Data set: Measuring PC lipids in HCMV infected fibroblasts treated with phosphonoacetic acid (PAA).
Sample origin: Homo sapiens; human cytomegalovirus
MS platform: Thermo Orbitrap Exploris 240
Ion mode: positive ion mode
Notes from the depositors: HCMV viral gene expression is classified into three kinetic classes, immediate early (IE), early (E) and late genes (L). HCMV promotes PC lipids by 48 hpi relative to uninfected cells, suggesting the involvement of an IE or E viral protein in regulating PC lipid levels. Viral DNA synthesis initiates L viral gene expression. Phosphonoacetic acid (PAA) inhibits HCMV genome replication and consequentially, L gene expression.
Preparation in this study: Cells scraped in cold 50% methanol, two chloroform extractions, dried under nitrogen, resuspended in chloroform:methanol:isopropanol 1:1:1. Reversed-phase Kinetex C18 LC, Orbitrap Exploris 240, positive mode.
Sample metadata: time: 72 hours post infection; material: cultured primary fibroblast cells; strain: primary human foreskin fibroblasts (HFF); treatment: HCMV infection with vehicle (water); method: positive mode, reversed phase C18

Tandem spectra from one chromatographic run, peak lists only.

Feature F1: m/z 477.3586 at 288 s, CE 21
55.998:34 78.945:29 88.112:100 89.060:59 99.051:31 133.086:44 158.964:69 202.090:41 252.258:30 291.139:28 461.337:27 468.846:64 469.346:43 477.355:54

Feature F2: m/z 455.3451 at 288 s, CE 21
133.086:69 177.112:56 255.266:38 280.033:45 291.920:53 298.214:47 334.289:52 381.261:43 425.097:48 446.830:100 447.332:52

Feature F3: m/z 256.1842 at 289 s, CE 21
88.076:7 194.009:12 256.184:100

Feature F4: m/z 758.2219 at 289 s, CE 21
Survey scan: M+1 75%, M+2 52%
149.045:7 184.074:6 221.085:9 225.043:7 281.051:18 299.062:28 341.018:8 344.976:5 355.070:10 359.029:16 415.036:16 429.089:16 503.107:14 758.221:100

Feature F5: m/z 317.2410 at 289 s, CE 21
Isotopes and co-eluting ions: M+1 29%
102.128:100 135.894:17 158.176:17 202.090:37 216.911:19 299.163:20

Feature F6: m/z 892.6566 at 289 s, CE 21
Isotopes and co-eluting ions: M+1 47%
120.046:8 133.086:21 135.996:7 203.085:44 226.768:7 499.556:7 688.569:8 892.657:100

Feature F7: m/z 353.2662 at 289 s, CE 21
80.948:19 210.120:5 353.266:100

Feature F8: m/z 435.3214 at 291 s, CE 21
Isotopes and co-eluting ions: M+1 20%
52.361:74 58.193:67 92.315:76 104.181:86 106.302:71 109.569:84 143.863:74 208.719:74 209.696:84 209.720:67 217.577:65 354.565:75 375.042:73 435.327:100

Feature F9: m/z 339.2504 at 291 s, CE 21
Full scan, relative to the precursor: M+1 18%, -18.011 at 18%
72.005:3 217.902:3 256.262:3 303.042:2 304.307:3 322.317:4 339.251:100

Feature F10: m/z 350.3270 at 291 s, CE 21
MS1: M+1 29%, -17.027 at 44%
200.761:66 201.963:62 309.943:100 314.716:71 315.290:64 328.041:71

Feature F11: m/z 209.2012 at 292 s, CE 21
85.019:1 96.995:1 111.080:1 116.963:1 116.969:1 135.081:1 149.023:4 156.822:1 193.794:1 203.085:3 209.201:100

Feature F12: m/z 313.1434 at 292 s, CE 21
91.054:40 95.944:32 205.166:33 214.238:32 225.803:34 239.236:32 256.260:36 281.051:39 299.062:100

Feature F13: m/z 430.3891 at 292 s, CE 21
84.957:5 98.984:9 134.889:5 158.964:30 185.181:4 203.086:25 283.796:6 311.295:53 360.030:7 430.389:100

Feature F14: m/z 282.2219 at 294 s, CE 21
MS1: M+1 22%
53.012:2 66.963:3 90.977:3 93.972:3 137.865:3 211.849:2 236.917:2 245.136:3 263.326:3 282.222:100

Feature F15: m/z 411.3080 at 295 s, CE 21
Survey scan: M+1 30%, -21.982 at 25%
55.904:1 56.072:1 80.948:2 198.208:1 274.812:1 411.308:100

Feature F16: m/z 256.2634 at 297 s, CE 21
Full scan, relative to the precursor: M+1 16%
194.009:1 256.263:100

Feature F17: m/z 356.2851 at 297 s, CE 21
73.047:9 90.977:11 158.964:16 220.934:20 286.009:7 329.285:5 356.285:100

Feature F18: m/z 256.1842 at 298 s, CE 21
88.076:11 256.184:100

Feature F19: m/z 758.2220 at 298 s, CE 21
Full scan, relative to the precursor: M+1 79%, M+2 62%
149.045:9 184.073:4 221.084:11 225.043:5 239.095:8 281.051:18 299.062:27 341.018:7 355.072:13 359.028:18 415.036:12 429.089:15 503.109:11 758.222:100

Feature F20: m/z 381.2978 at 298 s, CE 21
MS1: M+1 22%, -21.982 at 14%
51.988:1 141.148:1 162.149:1 202.067:1 203.247:1 282.055:1 381.298:100

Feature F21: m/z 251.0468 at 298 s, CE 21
98.984:3 126.944:2 153.158:3 164.080:3 188.823:3 195.102:3 206.915:2 208.938:2 221.242:2 223.075:3 251.047:100

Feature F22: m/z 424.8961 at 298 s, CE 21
72.927:12 90.977:14 96.976:12 132.051:11 158.964:100 202.090:18 239.149:25 365.194:21 424.897:47

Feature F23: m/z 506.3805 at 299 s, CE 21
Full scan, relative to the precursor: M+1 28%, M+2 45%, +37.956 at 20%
133.086:21 177.112:34 199.126:11 221.139:15 266.727:12 280.092:12 365.305:43 437.935:13 450.479:11 486.332:14 497.866:37 498.370:16 506.374:100

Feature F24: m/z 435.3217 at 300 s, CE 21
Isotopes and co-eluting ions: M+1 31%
101.044:96 115.891:100 129.139:96 330.144:86

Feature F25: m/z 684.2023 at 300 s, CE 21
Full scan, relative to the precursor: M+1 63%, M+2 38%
73.047:7 114.968:4 137.863:4 149.045:5 221.084:8 225.043:6 239.095:7 281.052:5 341.018:11 355.070:21 359.029:26 429.089:39 569.402:6 684.203:100

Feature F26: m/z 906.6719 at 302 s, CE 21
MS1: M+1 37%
133.086:17 317.065:6 355.070:10 429.089:7 764.030:4 906.674:100

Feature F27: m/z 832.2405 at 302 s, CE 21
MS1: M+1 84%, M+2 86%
104.945:5 149.045:8 221.084:17 225.043:6 281.051:9 285.011:7 299.062:16 355.069:49 359.029:8 390.197:5 404.088:5 415.037:10 429.087:7 832.239:100

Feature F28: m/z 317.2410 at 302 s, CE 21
65.888:21 66.972:21 102.128:100 130.030:21 202.090:41 299.162:51

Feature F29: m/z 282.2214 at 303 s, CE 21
134.830:2 184.210:2 213.862:2 231.960:2 233.253:2 282.221:100

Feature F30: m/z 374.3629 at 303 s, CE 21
59.082:3 62.060:5 148.130:3 313.251:3 374.363:100

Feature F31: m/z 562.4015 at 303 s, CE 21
88.112:100 92.906:4 105.952:5 213.201:4 264.218:4 562.401:26

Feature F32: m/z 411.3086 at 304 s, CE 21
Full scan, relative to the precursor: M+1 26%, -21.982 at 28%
55.899:2 64.097:2 144.145:2 369.808:2 411.308:100

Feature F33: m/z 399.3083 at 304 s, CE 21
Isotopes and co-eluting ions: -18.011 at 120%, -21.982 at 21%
57.963:1 82.949:1 84.875:1 138.123:2 223.066:2 232.777:1 299.162:1 399.307:100

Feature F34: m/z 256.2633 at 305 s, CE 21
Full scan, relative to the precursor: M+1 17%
88.076:1 256.263:100

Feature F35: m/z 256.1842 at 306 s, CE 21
256.046:1 256.185:3 256.263:100

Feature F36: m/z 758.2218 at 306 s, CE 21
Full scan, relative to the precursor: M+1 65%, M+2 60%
149.045:10 167.055:3 184.073:7 221.084:9 239.095:5 281.052:13 299.061:22 341.017:6 355.071:12 359.029:12 415.036:10 429.089:11 503.107:10 758.221:100

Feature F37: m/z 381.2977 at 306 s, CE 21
84.028:4 240.034:3 381.298:100

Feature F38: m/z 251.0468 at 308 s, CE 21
67.089:2 98.984:2 99.011:2 175.035:2 195.102:2 203.085:11 213.821:2 238.165:2 251.047:100

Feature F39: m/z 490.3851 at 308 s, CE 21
59.049:37 88.112:40 100.112:100 114.995:34 129.931:36 170.105:39 354.270:53 490.382:73

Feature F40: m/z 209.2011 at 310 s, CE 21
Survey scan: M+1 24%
88.069:1 127.124:1 149.023:4 156.178:1 169.980:1 202.090:1 209.201:100

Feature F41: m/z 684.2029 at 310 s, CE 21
149.045:5 221.085:8 225.043:5 239.096:8 299.062:7 341.018:12 353.266:26 354.270:6 355.070:20 359.028:25 371.228:4 429.088:34 569.402:5 684.203:100

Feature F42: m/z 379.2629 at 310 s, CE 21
84.913:4 93.095:3 94.855:4 100.992:4 121.162:4 128.141:4 237.746:4 295.889:5 306.170:4 315.234:4 379.260:100

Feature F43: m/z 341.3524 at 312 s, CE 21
69.993:96 83.897:100 158.869:85 158.964:99 204.957:89

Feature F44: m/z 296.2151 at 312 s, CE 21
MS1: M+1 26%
63.905:1 112.874:1 125.107:24 207.186:47 296.216:100

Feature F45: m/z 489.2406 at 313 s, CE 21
59.981:22 80.948:38 113.101:28 353.266:100 375.112:25 377.188:66 441.462:25

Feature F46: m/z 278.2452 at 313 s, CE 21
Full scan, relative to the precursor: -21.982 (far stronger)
57.070:2 58.025:2 80.948:3 118.019:2 139.042:2 149.023:35 167.034:10 178.097:2 207.072:2 278.245:100

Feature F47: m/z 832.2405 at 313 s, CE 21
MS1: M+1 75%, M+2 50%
101.977:6 111.970:6 149.045:6 221.084:5 239.095:12 281.052:14 299.061:17 355.070:57 398.072:6 415.036:6 418.106:5 429.089:11 490.366:5 832.238:100

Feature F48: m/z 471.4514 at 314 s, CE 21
88.112:100 135.121:29 338.342:34 343.046:28

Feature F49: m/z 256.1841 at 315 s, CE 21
88.076:9 194.009:9 256.184:100

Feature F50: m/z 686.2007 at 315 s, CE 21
179.948:5 212.254:5 279.255:5 294.878:5 355.070:9 356.073:7 360.029:7 376.795:4 429.087:11 430.089:8 431.086:19 482.865:5 686.202:100

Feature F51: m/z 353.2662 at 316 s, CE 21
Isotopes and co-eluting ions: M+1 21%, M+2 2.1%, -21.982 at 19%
203.085:2 353.266:100

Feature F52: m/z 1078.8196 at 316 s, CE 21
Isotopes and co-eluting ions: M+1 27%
115.112:4 117.091:3 138.952:3 173.154:8 199.073:3 267.794:2 417.204:2 1078.819:100

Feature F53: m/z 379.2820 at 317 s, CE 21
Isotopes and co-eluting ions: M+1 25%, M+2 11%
83.927:1 94.980:1 95.120:1 139.019:1 246.124:1 301.746:2 302.003:1 379.282:100

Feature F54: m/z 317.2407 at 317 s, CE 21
56.078:19 102.128:100 183.892:18 203.085:87 205.249:19 260.091:20 285.299:37 299.161:22

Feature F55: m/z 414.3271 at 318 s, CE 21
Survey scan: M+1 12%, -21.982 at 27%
80.948:1 301.141:2 302.145:2 414.327:100

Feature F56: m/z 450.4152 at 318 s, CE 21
60.081:100 149.023:4 391.283:4 450.416:6

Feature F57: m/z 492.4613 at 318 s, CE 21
85.101:5 102.128:100 158.964:2 203.085:4 492.458:4

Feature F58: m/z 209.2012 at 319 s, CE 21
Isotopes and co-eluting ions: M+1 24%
127.123:1 149.023:4 150.970:1 167.034:1 209.201:100

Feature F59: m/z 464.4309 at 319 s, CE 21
57.070:2 74.096:100 203.086:3 464.430:4

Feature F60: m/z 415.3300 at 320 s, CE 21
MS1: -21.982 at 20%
69.903:1 80.948:2 83.029:1 119.085:2 303.146:1 309.674:1 382.152:1 415.330:100

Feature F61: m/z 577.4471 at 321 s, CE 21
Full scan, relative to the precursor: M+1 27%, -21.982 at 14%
128.036:3 173.154:33 175.133:11 231.195:8 233.175:6 299.284:3 448.039:3 565.396:3 568.934:42 569.434:27 577.447:100

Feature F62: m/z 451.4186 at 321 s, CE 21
60.081:100 61.084:11 149.023:3 150.027:2 392.287:5 451.421:8

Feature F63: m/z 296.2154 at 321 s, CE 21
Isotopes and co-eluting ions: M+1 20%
66.008:1 70.914:1 125.107:20 207.186:47 296.216:100

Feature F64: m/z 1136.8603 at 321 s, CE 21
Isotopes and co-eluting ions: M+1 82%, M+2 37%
128.857:3 173.154:18 446.732:3 895.993:3 957.589:3 975.802:3 1122.459:3 1136.860:100

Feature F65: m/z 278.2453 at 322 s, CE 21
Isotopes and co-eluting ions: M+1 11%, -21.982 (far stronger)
56.077:1 57.070:2 71.086:2 80.948:2 91.971:1 104.054:1 149.023:33 158.907:1 167.034:11 192.939:1 200.249:1 219.260:1 227.931:1 278.245:100

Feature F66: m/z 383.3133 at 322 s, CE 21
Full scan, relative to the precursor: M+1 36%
60.985:1 71.990:1 120.855:1 207.911:1 213.870:1 281.763:1 298.824:1 309.970:1 310.770:1 320.276:1 335.786:1 383.313:100

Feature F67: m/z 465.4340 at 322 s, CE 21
57.070:3 74.096:100 75.100:15 75.894:2 89.060:4 100.883:3 127.143:3 133.086:5 215.918:2 270.848:3 294.315:4 448.319:5 449.383:8 456.978:2

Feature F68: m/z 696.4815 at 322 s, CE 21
77.080:14 120.941:14 158.964:28 184.073:87 244.735:14 413.267:20 481.891:14 492.829:14 664.457:100

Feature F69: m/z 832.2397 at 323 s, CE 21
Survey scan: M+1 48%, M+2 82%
173.973:6 184.073:12 190.173:6 221.085:11 281.051:9 299.062:17 341.019:9 348.837:6 355.070:78 415.036:7 427.676:6 429.088:6 595.616:7 832.240:100

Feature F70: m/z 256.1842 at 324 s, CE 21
194.009:10 256.184:100

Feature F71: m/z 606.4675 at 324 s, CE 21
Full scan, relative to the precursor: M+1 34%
131.999:2 173.154:23 174.157:3 175.133:7 203.086:9 231.195:4 233.175:6 291.217:2 389.377:2 482.368:2 597.029:2 597.955:20 598.455:17 606.468:100

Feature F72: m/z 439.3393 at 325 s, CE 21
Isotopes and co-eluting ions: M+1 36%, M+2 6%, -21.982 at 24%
439.339:100

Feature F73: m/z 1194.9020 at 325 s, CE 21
173.154:10 182.232:4 303.132:3 343.062:3 917.933:3 1146.878:3 1194.906:100

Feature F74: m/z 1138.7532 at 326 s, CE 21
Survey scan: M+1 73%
219.174:5 339.092:3 415.175:4 563.227:35 564.231:3 619.290:20 675.351:25 729.289:18 731.414:29 732.417:5 785.352:8 787.475:11 843.538:9 1138.753:100

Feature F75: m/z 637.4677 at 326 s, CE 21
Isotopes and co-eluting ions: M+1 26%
133.086:12 176.798:6 202.000:8 562.114:8 637.468:100

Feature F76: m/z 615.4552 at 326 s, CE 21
133.086:19 152.199:6 177.112:14 316.893:5 443.260:6 606.940:19 607.441:11 615.453:100

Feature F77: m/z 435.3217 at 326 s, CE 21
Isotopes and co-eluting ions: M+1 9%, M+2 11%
62.020:7 78.896:7 162.894:8 365.751:7 368.422:7 390.666:6 406.886:7 435.325:100

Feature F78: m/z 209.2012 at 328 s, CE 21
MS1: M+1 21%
135.080:1 149.023:5 167.034:1 209.201:100

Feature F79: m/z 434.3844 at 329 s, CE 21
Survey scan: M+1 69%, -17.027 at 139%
87.081:16 167.127:14 203.085:92 203.225:17 237.080:100 413.481:15 416.350:29

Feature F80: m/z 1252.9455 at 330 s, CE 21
173.154:100 188.082:71 224.161:68 238.256:57 318.939:60 399.672:56 752.986:76 808.234:71 1017.377:56

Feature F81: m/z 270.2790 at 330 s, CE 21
149.970:4 256.071:3 270.279:100

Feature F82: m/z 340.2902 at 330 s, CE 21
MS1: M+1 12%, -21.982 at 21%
339.287:2 340.290:100

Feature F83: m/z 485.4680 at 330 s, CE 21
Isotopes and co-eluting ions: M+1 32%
55.001:9 82.945:9 102.128:100 180.218:8 183.809:8 187.111:7 203.086:35 229.248:7 259.745:7 279.300:7 299.040:7 338.341:10 365.666:9 384.347:10

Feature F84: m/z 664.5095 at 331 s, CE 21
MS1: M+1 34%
173.153:17 175.133:5 184.073:5 198.233:1 204.020:1 231.195:7 233.175:4 496.269:2 608.393:2 655.997:7 656.498:6 664.510:100

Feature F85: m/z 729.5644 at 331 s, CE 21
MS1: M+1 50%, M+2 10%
79.077:3 158.030:3 172.096:3 202.928:2 301.141:4 339.288:8 413.266:100 414.271:5 707.456:3

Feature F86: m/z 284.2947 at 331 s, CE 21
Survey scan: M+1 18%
284.295:100

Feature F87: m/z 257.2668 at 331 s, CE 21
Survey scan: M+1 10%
195.013:1 257.267:100

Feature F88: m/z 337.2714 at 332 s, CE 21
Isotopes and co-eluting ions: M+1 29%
63.061:2 108.009:2 193.822:2 220.222:2 256.264:6 292.080:2 315.158:3 321.315:4 337.272:100

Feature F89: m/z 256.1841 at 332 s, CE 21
88.076:3 194.009:8 256.184:100

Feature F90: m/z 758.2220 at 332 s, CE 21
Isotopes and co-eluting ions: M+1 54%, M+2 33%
149.045:8 184.073:11 221.084:6 225.043:5 239.095:6 281.051:15 299.062:35 341.018:5 355.070:10 359.029:14 415.037:15 429.087:11 503.109:11 758.221:100

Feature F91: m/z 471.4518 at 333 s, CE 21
52.903:14 80.948:27 84.924:15 88.112:100 110.866:13 136.887:12 137.962:15 199.945:14 210.219:18 298.190:15 322.141:15 338.343:20 413.265:19 471.449:21
